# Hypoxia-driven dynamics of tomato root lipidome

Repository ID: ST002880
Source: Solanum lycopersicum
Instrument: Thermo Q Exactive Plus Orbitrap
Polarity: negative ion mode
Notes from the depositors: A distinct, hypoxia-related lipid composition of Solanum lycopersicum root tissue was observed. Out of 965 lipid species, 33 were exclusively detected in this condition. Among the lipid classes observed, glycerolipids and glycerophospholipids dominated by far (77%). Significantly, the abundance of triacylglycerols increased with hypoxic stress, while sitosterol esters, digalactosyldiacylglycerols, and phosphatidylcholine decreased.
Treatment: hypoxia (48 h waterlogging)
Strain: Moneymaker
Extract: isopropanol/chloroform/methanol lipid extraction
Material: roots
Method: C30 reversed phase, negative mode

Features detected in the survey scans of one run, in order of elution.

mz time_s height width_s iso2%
101.9399 529 1.8e5 68 -
115.9155 529 9.8e4 22 -
210.9158 529 9.2e4 27 -
213.9100 530 1.7e5 39 -
342.8548 530 1.5e5 14 -
115.9592 530 1.1e5 11 -
341.8571 531 1.3e5 16 -
261.9140 531 8.0e4 31 -
162.8923 531 7.5e4 16 -
117.9176 532 5.2e5 13 -
146.9206 532 4.3e5 15 -
131.9143 532 3.5e5 10 -
160.9343 532 1.6e5 12 -
102.9304 532 1.2e5 16 -
200.8509 532 1.1e5 15 -
144.9282 532 1.1e5 23 -
144.8647 532 9.7e4 8 -
198.8635 532 9.3e4 14 -
190.8874 532 8.8e4 13 -
224.8797 533 1.4e5 12 -
280.8981 534 9.9e4 11 -
144.9783 534 9.8e4 19 -
114.9326 534 4.1e5 64 -
118.9254 534 2.7e5 67 -
220.8769 534 2.2e5 12 -
201.8582 534 1.9e5 14 -
136.8903 534 1.5e5 14 -
117.9237 534 1.4e5 18 -
221.8782 534 1.4e5 12 -
218.8772 534 1.3e5 12 -
115.8796 534 1.1e5 6 -
144.9161 534 1.0e5 6 -
144.8668 534 8.2e4 11 -
158.9675 534 7.9e4 14 -
118.9314 534 7.5e4 33 -
222.8776 535 3.0e5 13 -
160.9172 535 2.1e5 35 -
118.9350 535 1.3e5 18 -
144.9269 535 7.5e4 12 -
134.8933 536 5.4e5 17 -
259.9005 536 5.3e5 14 -
226.9779 536 5.0e5 47 -
101.9322 536 4.7e5 47 -
256.9060 536 2.4e5 13 -
216.8790 536 2.2e5 11 -
219.8780 536 2.2e5 14 -
134.9205 536 1.8e5 33 -
304.8983 536 1.7e5 15 -
260.8988 536 1.3e5 13 -
248.9601 536 9.9e4 13 -
144.9166 536 9.4e4 22 -
607.4214 536 1.6e5 8 11
341.3060 536 1.0e5 9 -
158.9896 538 8.5e4 9 -
112.9800 540 1.2e5 21 -
158.9678 540 7.5e4 13 -
112.9803 542 1.1e5 7 -
113.9875 543 4.2e5 34 -
117.9176 544 3.2e5 4 -
156.9799 545 6.2e5 24 14
112.9800 545 1.5e5 16 -
158.9677 545 9.5e4 7 -
115.9149 545 8.5e4 4 -
113.9875 545 4.5e5 6 -
113.0230 545 1.8e5 3 -
121.0281 546 1.6e5 356 -
112.9458 547 1.3e5 3 -
112.9894 547 7.9e4 36 -
158.9896 547 9.3e4 12 -
112.9883 549 1.4e5 43 -
114.9884 549 1.1e5 89 -
117.9176 549 3.6e5 13 -
113.0234 549 1.6e5 7 -
115.9593 549 8.3e4 9 -
796.5133 550 3.8e5 11 13
619.4213 550 2.4e5 18 -
920.8791 553 1.4e5 12 69
916.8849 553 1.4e5 9 -
158.9812 553 8.1e4 36 -
156.9799 553 6.1e5 7 -
620.4247 553 1.1e5 16 -
115.8796 553 7.9e4 7 -
791.4950 554 6.7e5 6 15
142.9277 554 5.6e5 9 -
113.9875 554 4.3e5 6 -
918.8818 554 1.6e5 9 -
138.0184 554 1.3e5 229 -
112.9447 554 1.3e5 8 -
158.9679 554 8.9e4 14 -
115.9152 554 8.9e4 13 -
100.9244 555 2.9e5 5 -
131.9143 555 2.6e5 9 -
112.9804 555 1.3e5 8 -
145.0494 556 1.8e5 57 -
113.0229 558 1.6e5 3 -
112.9805 558 1.3e5 2 -
803.1966 559 3.7e5 5 63
239.0591 560 8.8e4 5 -
112.9454 561 1.2e5 8 -
142.9277 562 2.4e5 2 -
